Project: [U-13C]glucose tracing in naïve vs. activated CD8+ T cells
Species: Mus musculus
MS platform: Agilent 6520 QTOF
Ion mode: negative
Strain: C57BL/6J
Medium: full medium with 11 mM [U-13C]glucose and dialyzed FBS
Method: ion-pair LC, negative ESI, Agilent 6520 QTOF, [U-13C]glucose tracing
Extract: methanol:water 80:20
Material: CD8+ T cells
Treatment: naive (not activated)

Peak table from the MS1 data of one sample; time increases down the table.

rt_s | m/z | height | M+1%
153 | 257.002 | 1.5e3 | -
153 | 349.005 | 1.2e3 | -
153 | 329.003 | 1.2e3 | -
154 | 301.008 | 1.6e3 | -
154 | 455.013 | 1.6e3 | -
154 | 431.011 | 1.4e3 | -
154 | 401.017 | 1.3e3 | -
154 | 223.014 | 1.2e3 | -
154 | 381.008 | 1.2e3 | -
154 | 443.009 | 1.1e3 | -
154 | 361.003 | 2.2e3 | -
154 | 405.013 | 1.6e3 | -
154 | 228.999 | 1.1e3 | -
154 | 501.021 | 1.1e3 | -
154 | 449.014 | 1.1e3 | -
154 | 289.011 | 1.3e3 | -
154 | 451.020 | 1.1e3 | -
154 | 256.999 | 1.3e3 | -
155 | 144.999 | 2.0e3 | -
155 | 345.002 | 1.2e3 | -
155 | 431.005 | 1.1e3 | -
155 | 309.003 | 2.2e3 | -
155 | 264.996 | 1.7e3 | -
155 | 327.000 | 1.6e3 | -
155 | 385.007 | 1.4e3 | -
155 | 433.015 | 1.2e3 | -
155 | 323.008 | 1.9e3 | -
155 | 357.006 | 1.8e3 | -
155 | 351.005 | 1.6e3 | -
155 | 335.004 | 1.3e3 | -
155 | 347.010 | 1.3e3 | -
155 | 313.007 | 1.1e3 | -
155 | 367.008 | 1.1e3 | -
155 | 287.001 | 1.5e3 | -
155 | 499.022 | 1.1e3 | -
155 | 253.001 | 1.1e3 | -
156 | 437.016 | 1.6e3 | -
156 | 251.001 | 1.4e3 | -
156 | 333.009 | 1.2e3 | -
156 | 299.003 | 1.3e3 | -
156 | 369.010 | 1.3e3 | -
156 | 403.017 | 1.2e3 | -
156 | 268.998 | 1.6e3 | -
156 | 274.998 | 1.3e3 | -
156 | 349.010 | 1.1e3 | -
157 | 407.009 | 1.3e3 | -
157 | 383.015 | 1.3e3 | -
157 | 399.012 | 1.2e3 | -
157 | 319.003 | 1.4e3 | -
157 | 363.007 | 1.3e3 | -
157 | 429.008 | 1.3e3 | -
157 | 268.996 | 2.0e3 | -
157 | 417.015 | 1.4e3 | -
157 | 323.010 | 2.3e3 | -
157 | 273.012 | 1.3e3 | -
157 | 359.004 | 1.7e3 | -
157 | 321.009 | 1.4e3 | -
158 | 225.001 | 1.2e3 | -
158 | 239.001 | 1.1e3 | -
158 | 377.006 | 1.4e3 | -
158 | 347.001 | 1.2e3 | -
158 | 285.003 | 1.2e3 | -
158 | 287.006 | 1.3e3 | -
158 | 449.011 | 1.1e3 | -
159 | 389.008 | 1.4e3 | -
159 | 453.014 | 1.4e3 | -
159 | 333.007 | 1.5e3 | -
159 | 351.008 | 1.4e3 | -
159 | 294.998 | 1.6e3 | -
159 | 278.990 | 1.5e3 | -
159 | 349.005 | 1.4e3 | -
159 | 363.010 | 1.3e3 | -
160 | 244.994 | 2.9e3 | -
160 | 319.004 | 1.6e3 | -
160 | 395.007 | 1.4e3 | -
160 | 423.009 | 1.6e3 | -
160 | 435.012 | 1.5e3 | -
160 | 305.009 | 1.3e3 | -
160 | 253.001 | 1.3e3 | -
160 | 387.010 | 1.3e3 | -
160 | 267.007 | 1.1e3 | -
160 | 405.013 | 1.7e3 | -
160 | 371.010 | 1.5e3 | -
160 | 328.999 | 1.3e3 | -
160 | 236.994 | 1.2e3 | -
160 | 507.015 | 1.1e3 | -
160 | 170.945 | 1.1e3 | -
160 | 241.009 | 2.3e3 | -
160 | 218.993 | 1.8e3 | -
160 | 247.002 | 1.4e3 | -
160 | 212.996 | 1.4e3 | -
160 | 299.008 | 1.1e3 | -
160 | 335.009 | 1.1e3 | -
161 | 411.005 | 1.3e3 | -
161 | 291.009 | 2.3e3 | -
161 | 280.998 | 1.5e3 | -
161 | 303.003 | 1.1e3 | -
161 | 305.011 | 1.5e3 | -
161 | 425.011 | 1.2e3 | -
161 | 519.021 | 1.2e3 | -
